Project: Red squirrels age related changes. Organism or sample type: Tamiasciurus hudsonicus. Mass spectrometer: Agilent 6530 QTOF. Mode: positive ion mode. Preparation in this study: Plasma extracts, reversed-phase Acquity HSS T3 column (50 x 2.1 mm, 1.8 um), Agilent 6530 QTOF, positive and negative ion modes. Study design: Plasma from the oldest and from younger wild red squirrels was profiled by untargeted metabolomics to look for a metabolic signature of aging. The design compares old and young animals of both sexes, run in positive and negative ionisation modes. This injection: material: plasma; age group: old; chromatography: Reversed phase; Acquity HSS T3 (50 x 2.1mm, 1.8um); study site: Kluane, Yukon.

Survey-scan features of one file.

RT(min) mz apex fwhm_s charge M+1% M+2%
8.00 118.080 4.1e3 4 - - -
8.00 182.979 4.2e3 4 - - -
8.00 126.973 4.0e3 7 - - -
8.01 230.073 5.5e3 3 - - -
8.01 188.533 4.0e3 3 - - -
8.01 110.003 3.2e3 3 - - -
8.02 208.092 8.2e3 5 - - -
8.05 118.086 3.9e3 103 1 8 -
8.05 534.194 3.4e3 5 1 31 11
8.05 142.963 2.9e3 12 - - -
8.06 393.209 8.4e3 3 - - -
8.06 128.105 4.2e3 10 - - -
8.06 388.253 3.2e3 4 - - -
8.06 371.226 2.7e3 4 1 24 -
8.09 229.097 7.1e3 6 - - -
8.09 194.117 3.3e3 27 - - -
8.10 515.190 8.2e3 5 1 36 -
8.10 143.031 4.9e3 8 - - -
8.10 411.162 4.9e3 7 1 21 -
8.10 205.096 4.4e3 5 1 14 -
8.10 201.102 3.9e3 6 - - -
8.10 285.147 2.6e3 4 - - -
8.11 267.156 9.4e3 5 1 17 -
8.11 501.172 3.4e3 5 1 28 14
8.15 195.113 3.6e3 6 - - -
8.30 253.099 3.6e3 5 1 23 -
8.30 269.171 3.4e3 3 - - -
8.31 158.004 3.9e3 36 - - -
8.32 327.107 5.5e3 26 1 15 -
8.33 283.118 6.6e3 5 - - -
8.34 287.113 5.5e3 31 1 20 -
8.34 261.133 4.0e3 6 - - -
8.36 344.207 1.8e4 5 1 20 4
8.37 225.111 2.7e3 7 - - -
8.40 226.106 4.1e3 9 - - -
8.40 204.123 4.7e3 7 1 16 -
8.44 157.086 6.9e3 9 - - -
8.45 116.029 2.9e3 37 - - -
8.45 169.084 2.7e3 9 - - -
8.45 197.079 1.6e4 8 - - -
8.45 129.091 3.4e3 8 - - -
8.47 267.157 1.1e4 5 1 18 -
8.48 209.153 3.2e3 4 - - -
8.51 214.088 2.7e3 5 - - -
8.51 167.143 5.4e3 5 1 11 -
8.52 269.173 1.4e4 5 1 17 -
8.52 553.262 2.6e3 6 1 30 -
8.54 251.126 3.6e3 6 - - -
8.54 211.136 2.8e3 4 - - -
8.55 279.085 3.4e3 5 - - -
8.56 130.066 2.8e3 7 - - -
8.58 176.071 1.7e4 6 - - -
8.59 445.111 8.4e3 6 1 23 -
8.59 247.098 7.1e3 6 1 18 -
8.60 198.053 4.9e3 6 - - -
8.61 544.194 3.1e3 3 - - -
8.62 473.114 2.8e3 10 - - -
8.64 203.079 5.0e3 9 2 27 -
8.64 483.123 2.8e3 8 1 34 -
8.65 429.115 9.2e3 5 1 26 -
8.65 271.081 7.2e3 4 - - -
8.65 280.157 4.5e3 4 - - -
8.65 737.256 3.8e3 6 1 47 -
8.65 168.066 2.9e3 6 - - -
8.66 299.165 1.1e4 6 1 25 -
8.66 385.107 8.3e3 4 - - -
8.66 301.145 7.8e3 6 1 23 -
8.66 347.150 6.4e3 6 1 31 -
8.66 885.335 5.6e3 4 2 87 -
8.66 387.137 4.9e3 6 2 26 -
8.66 675.279 3.8e3 5 1 36 -
8.66 720.251 2.7e3 5 2 91 -
8.66 297.150 6.6e3 6 - - -
8.66 237.127 4.7e3 6 - - -
8.66 183.068 4.5e3 9 - - -
8.66 747.211 4.2e3 6 1 52 -
8.66 367.133 2.8e3 3 - - -
8.66 742.247 2.7e3 6 1 41 -
8.67 539.193 1.7e4 6 2 64 -
8.67 366.127 1.7e4 7 2 49 -
8.67 407.172 5.4e3 7 - - -
8.67 221.132 4.9e3 6 - - -
8.68 431.104 5.0e3 10 1 25 -
8.68 639.308 4.8e3 4 2 72 -
8.68 399.163 4.7e3 8 1 29 -
8.68 212.086 4.5e3 9 2 31 -
8.68 447.077 3.6e3 8 1 26 -
8.69 234.079 8.6e3 9 2 30 -
8.69 386.636 7.2e3 7 - - -
8.69 213.566 3.2e3 9 2 40 -
8.70 427.092 6.1e3 8 - - -
8.71 773.230 3.1e3 7 1 50 46
8.73 225.111 1.1e4 6 1 14 -
8.73 247.154 6.1e3 5 - - -
8.73 229.142 2.9e3 7 1 21 -
8.74 574.206 1.0e4 5 1 37 11
8.75 185.117 2.7e3 7 - - -
8.76 158.999 3.9e3 14 - - -
8.77 223.096 3.4e3 7 - - -
8.82 401.179 6.2e3 7 1 23 -
8.82 334.170 2.8e3 4 - - -
8.84 424.161 1.8e4 5 1 27 6
8.84 407.135 1.7e4 5 1 21 10
8.84 371.117 2.8e3 4 1 27 -
8.85 223.046 5.7e3 3 2 25 -
8.86 289.117 4.2e3 5 - - -
8.86 415.253 2.9e3 3 - - -
8.86 437.236 8.3e3 4 1 27 -
8.86 432.281 3.3e3 4 1 26 -
8.88 237.107 8.3e3 7 - - -
8.89 260.091 4.5e3 5 - - -
8.90 238.108 7.9e3 6 1 27 -
8.90 241.106 4.9e3 10 - - -
8.91 269.171 1.4e4 4 1 16 -
8.91 167.142 4.4e3 5 1 17 -
8.97 923.013 2.8e3 370 - - -
9.00 828.081 8.3e3 5 2 51 -
9.00 993.697 2.8e3 6 - - -
9.01 709.922 3.5e3 5 - - -
9.01 710.066 3.3e3 5 - - -
9.01 828.415 6.0e3 5 - - -
9.01 827.913 5.9e3 5 3 135 -
9.01 993.496 3.4e3 5 - - -
9.01 186.108 2.8e3 6 - - -
9.01 143.960 2.6e3 24 - - -
9.03 230.080 3.7e3 5 - - -
9.03 142.966 3.2e3 65 - - -
9.03 208.097 3.0e3 5 - - -
9.05 181.084 3.9e3 7 1 20 -
9.06 388.233 3.1e3 4 - - -
9.06 235.087 5.7e3 5 2 29 -
9.06 205.568 3.0e3 4 2 39 -
9.07 285.149 1.8e4 5 1 23 -
9.07 366.192 1.6e4 5 1 24 -
9.07 719.305 9.7e3 5 1 49 -
9.07 241.157 8.2e3 5 1 20 -
9.07 269.139 4.5e3 4 - - -
9.07 349.167 4.1e3 6 1 18 -
9.07 345.169 2.9e3 5 - - -
9.09 346.220 2.9e3 6 - - -
9.10 424.161 1.1e4 5 1 27 -
9.10 389.129 3.0e3 5 1 24 -
9.11 407.135 1.7e4 5 1 27 -
9.11 223.045 5.3e3 5 2 21 -
9.11 255.105 3.6e3 4 - - -
9.11 619.330 5.8e3 5 1 35 12
9.16 192.066 4.2e3 6 - - -
9.16 197.081 3.2e3 5 - - -
9.16 251.126 3.1e3 6 - - -
9.17 110.009 4.2e3 66 - - -
9.21 283.151 2.8e3 4 - - -
9.25 142.964 3.0e3 6 - - -
9.28 294.139 2.8e3 5 - - -
9.31 459.127 4.9e3 5 1 19 -
9.31 261.112 3.6e3 5 1 21 -
9.33 553.263 9.7e3 7 1 39 10
9.34 319.227 5.6e3 7 1 22 -
9.34 548.307 3.0e3 6 1 44 -
9.36 143.960 3.0e3 46 - - -
9.41 753.345 3.9e3 5 2 78 -
9.45 311.083 3.7e3 5 - - -
9.47 149.003 2.7e3 65 - - -
9.48 425.180 3.4e3 5 1 25 -
9.49 182.985 5.8e3 67 - - -
9.50 84.960 1.6e4 65 - - -
9.51 553.263 7.8e3 5 - - -
9.51 239.127 5.4e3 5 - - -
9.52 319.227 4.9e3 5 1 24 -
9.53 181.085 6.0e3 7 - - -
9.55 393.117 9.4e3 7 1 24 -
9.55 388.162 3.9e3 6 1 19 -
9.57 481.263 8.2e3 5 1 19 -
9.58 476.308 3.8e3 4 - - -
9.58 459.280 2.7e3 4 1 22 -
9.59 167.013 3.5e3 65 - - -
9.61 128.987 2.8e3 64 - - -
9.62 195.102 3.8e3 4 1 16 -
9.63 237.111 3.7e3 7 1 18 -
9.63 116.029 3.1e3 22 - - -
9.64 126.977 4.8e3 64 - - -
9.64 158.999 4.3e3 54 - - -
9.65 172.977 9.2e3 65 1 12 -
9.66 549.229 3.0e3 6 1 32 26
9.66 369.153 2.7e3 6 1 21 -
9.66 315.196 2.7e3 7 - - -
9.67 538.245 5.8e3 5 3 80 -
9.67 333.206 3.5e3 6 1 25 -
9.67 567.240 3.3e3 8 1 28 15
9.68 269.173 5.2e3 6 1 17 -
9.68 530.917 4.7e3 4 3 100 -
9.68 543.567 2.6e3 5 - - -
9.69 174.149 4.7e3 6 - - -
9.70 199.096 2.9e3 6 - - -
9.71 210.110 5.7e3 6 - - -
9.71 188.128 3.3e3 5 - - -
9.72 299.128 7.4e3 4 1 20 -
9.72 504.561 7.4e3 5 3 81 -
9.72 515.169 6.1e3 5 1 26 -
9.72 497.234 5.0e3 3 3 80 -
9.72 97.969 3.6e3 64 - - -
9.73 509.882 6.1e3 4 3 69 -
9.73 515.163 5.8e3 4 - - -
9.73 756.338 4.6e3 4 2 83 -
9.77 254.073 1.3e4 3 - - -
9.77 118.080 3.2e3 4 - - -
9.79 163.069 2.8e3 6 - - -
9.80 158.992 3.8e3 3 - - -
9.80 110.003 3.3e3 3 - - -
9.80 157.998 3.1e3 3 - - -
9.81 182.979 6.0e3 5 - - -
9.81 142.959 3.0e3 3 - - -
9.85 167.012 3.5e3 9 - - -
9.86 116.029 3.1e3 258 - - -
9.89 143.959 3.4e3 7 - - -
9.92 149.003 2.8e3 28 - - -
9.93 210.110 1.7e4 5 1 14 -
9.93 188.128 9.1e3 5 - - -
9.93 156.102 3.2e3 5 - - -
9.98 143.963 3.1e3 2 - - -
9.99 549.233 4.1e3 6 - - -
10.03 551.246 3.6e3 6 1 31 18
10.03 355.174 2.7e3 6 - - -
10.06 199.128 6.4e3 6 - - -
10.11 515.286 3.0e3 5 - - -
10.11 537.270 3.4e3 5 1 39 -
10.11 547.216 3.3e3 7 - - -
10.17 539.283 5.5e3 5 1 32 -
10.17 463.272 4.5e3 6 - - -
10.18 463.523 2.7e3 6 - - -
10.21 158.004 3.9e3 72 - - -
10.21 525.289 7.4e3 5 1 25 -
10.22 520.331 3.2e3 4 1 34 -
10.23 315.192 3.0e3 8 1 23 -
10.24 107.070 1.5e4 5 1 6 -
10.24 180.159 2.9e3 6 - - -
10.25 89.060 7.2e3 5 1 9 -
10.25 101.096 2.8e3 5 - - -
10.27 193.084 3.2e3 5 - - -
10.28 203.110 1.0e4 5 1 14 -
10.29 197.080 3.8e3 5 - - -
10.31 222.115 5.6e3 3 - - -
10.32 244.095 7.1e3 5 1 15 -
10.34 401.122 1.1e4 4 1 18 -
10.36 253.109 3.8e3 4 - - -
10.36 630.813 6.0e3 5 2 78 -
10.36 217.049 2.6e3 6 - - -
10.37 313.199 6.2e3 4 - - -
10.38 539.283 8.6e3 5 1 26 10
10.38 540.284 3.5e3 2 1 18 -
10.39 229.141 1.7e4 5 1 13 4
10.39 267.124 5.1e3 4 - - -
10.40 463.270 4.0e3 6 1 30 -
10.40 261.124 2.7e3 5 - - -
10.41 207.159 4.6e3 6 - - -
10.41 275.105 2.6e3 4 - - -
10.41 188.128 2.7e3 6 - - -
10.44 401.122 1.1e4 5 1 26 -
10.46 143.960 3.7e3 58 - - -
10.46 357.216 5.2e3 9 2 57 -
10.48 184.992 3.0e3 39 - - -
10.54 229.142 1.4e4 5 1 15 -
10.54 207.100 2.8e3 7 - - -
10.55 285.132 4.7e3 6 - - -
10.55 207.158 4.1e3 5 - - -
10.55 167.013 3.9e3 64 - - -
10.57 532.748 4.0e3 5 2 57 -
10.60 130.066 4.2e3 6 - - -
10.60 212.070 3.1e3 5 - - -
10.61 190.087 1.8e4 6 1 13 -
10.64 210.111 4.5e3 5 - - -
10.65 221.081 2.6e3 11 - - -
10.66 227.126 4.1e3 6 - - -
10.66 188.129 3.9e3 6 - - -
10.69 295.155 2.6e3 4 - - -
10.70 313.180 2.9e3 7 - - -
10.71 513.113 4.9e3 5 1 31 14
10.71 248.053 3.8e3 6 2 38 -
10.71 630.259 1.3e4 5 1 35 14
10.71 281.119 1.1e4 5 1 22 -
10.71 257.058 7.7e3 5 2 26 -
10.71 475.162 3.8e3 6 1 33 -
10.71 529.081 3.7e3 6 1 33 -
10.71 528.074 2.6e3 6 - - -
10.74 152.071 3.5e3 6 - - -
10.74 120.045 3.3e3 6 - - -
10.76 186.149 1.1e4 6 1 13 -
10.76 297.185 3.8e3 5 1 23 -
10.76 549.231 7.2e3 5 1 32 15
10.76 315.196 7.0e3 5 - - -
10.76 342.228 4.9e3 3 - - -
10.76 491.228 2.6e3 6 - - -
10.79 265.109 2.6e3 7 - - -
10.80 569.315 5.6e3 4 1 23 -
10.80 564.359 2.8e3 4 1 33 -
10.81 233.080 7.6e3 5 1 11 -
10.82 179.104 1.1e4 5 1 13 -
10.82 83.049 5.7e3 5 1 7 14
10.85 392.703 1.1e4 5 2 53 -
10.86 171.148 4.0e3 5 - - -
10.87 237.111 2.7e3 8 - - -
10.88 247.094 4.6e3 4 - - -
10.92 143.107 3.8e3 7 - - -
10.92 183.099 6.8e3 6 - - -
10.92 221.079 3.2e3 9 - - -
10.94 185.117 1.2e4 7 - - -
10.94 134.547 5.4e3 6 - - -
10.94 227.062 4.3e3 6 - - -
10.94 97.102 3.1e3 7 - - -
10.94 287.236 3.0e3 6 1 29 -
10.95 189.112 8.9e3 7 1 12 -
10.95 125.096 7.7e3 6 - - -
10.95 206.139 5.2e3 5 - - -
10.95 539.282 5.0e3 5 1 31 -
10.95 284.058 4.1e3 7 1 17 -
10.95 268.088 2.8e3 7 - - -
11.01 491.228 2.9e3 5 - - -
11.02 537.233 3.8e3 5 - - -
11.02 253.066 7.6e3 8 - - -
11.03 173.057 4.6e3 7 - - -
11.03 227.066 4.4e3 6 - - -
11.03 345.112 2.7e3 4 - - -
11.03 170.050 2.6e3 6 - - -
11.04 195.040 1.3e4 6 1 13 -
11.04 230.049 1.1e4 6 1 16 -
11.04 236.016 8.8e3 7 1 15 -
11.04 105.070 4.5e3 6 1 10 -
11.04 361.073 3.9e3 5 1 19 -
11.05 339.091 1.7e4 5 1 24 -
11.05 189.023 1.5e4 6 1 11 -
11.05 357.130 1.3e4 5 1 24 -
11.05 235.029 8.8e3 7 - - -
11.05 115.529 8.2e3 7 - - -
11.05 277.041 6.8e3 7 - - -
11.05 386.082 4.5e3 5 - - -
11.05 287.048 4.3e3 6 - - -
11.06 354.056 3.0e3 5 - - -
11.06 289.050 2.8e3 7 - - -
11.07 227.072 3.7e3 3 - - -
11.07 239.122 2.9e3 5 - - -
11.12 269.138 3.6e3 4 - - -
11.13 251.128 3.0e3 7 - - -
11.13 293.139 2.7e3 8 - - -
11.14 218.139 4.0e3 8 - - -
11.14 509.163 3.0e3 6 - - -
11.15 224.107 2.9e3 4 - - -
11.16 201.112 8.7e3 7 - - -
11.17 214.109 5.5e3 5 - - -
11.17 236.090 4.7e3 6 - - -
11.18 214.107 6.0e3 6 - - -
11.23 383.168 1.7e4 5 1 21 5
11.23 167.143 6.3e3 5 1 15 -
11.25 209.093 3.4e3 6 - - -
11.26 227.126 9.0e3 9 1 14 -
11.27 143.963 3.3e3 3 - - -
11.27 155.107 3.9e3 8 1 19 -
11.27 237.110 3.6e3 7 1 17 -
11.28 717.822 5.9e3 5 2 69 -
11.28 195.100 5.8e3 8 - - -
11.32 217.048 1.1e4 5 - - -
11.32 613.339 3.0e3 4 1 35 -
11.32 163.041 5.5e3 5 - - -
11.32 699.844 3.6e3 5 2 58 -
11.33 533.236 5.3e3 5 1 31 -
11.35 667.298 1.4e4 5 2 69 -
11.35 678.289 5.2e3 5 2 63 -
11.35 379.212 4.8e3 5 - - -
11.36 401.194 3.4e3 5 - - -
11.37 383.169 1.1e4 5 1 23 -
11.37 209.152 4.3e3 6 - - -
11.37 143.963 3.8e3 4 - - -
11.37 249.148 3.4e3 4 - - -
11.37 253.144 3.3e3 6 - - -
11.38 213.149 1.0e4 6 1 14 -
11.38 167.142 3.5e3 7 1 17 -
11.39 333.099 3.6e3 6 - - -
11.39 253.140 3.4e3 9 1 21 -
11.39 349.064 3.3e3 7 1 13 -
11.39 355.080 3.3e3 6 1 18 -
11.42 429.118 3.5e3 5 1 25 -
11.49 319.228 3.7e3 5 - - -
11.50 229.141 4.6e3 5 1 17 -
11.51 553.263 5.8e3 5 1 30 10
11.52 301.209 3.4e3 3 - - -
11.55 313.182 2.7e3 4 1 27 -
11.58 273.161 4.0e3 5 1 21 -
11.59 253.145 2.8e3 5 - - -
11.59 293.140 2.7e3 7 1 25 -
11.66 315.196 1.7e4 6 1 22 -
11.66 842.308 7.4e3 6 2 86 -
11.66 491.228 5.1e3 8 1 30 -
11.66 544.276 3.7e3 7 1 36 -
11.67 549.231 1.4e4 7 1 30 -
11.67 802.330 1.1e4 6 2 83 -
11.67 831.318 1.1e4 6 2 86 -
11.67 853.300 8.2e3 6 2 86 -
11.67 858.276 5.0e3 5 2 67 -
11.67 850.290 8.1e3 6 2 81 -
11.68 363.217 2.8e3 5 - - -
11.69 268.096 8.0e3 4 - - -
11.69 246.113 6.7e3 5 1 20 -
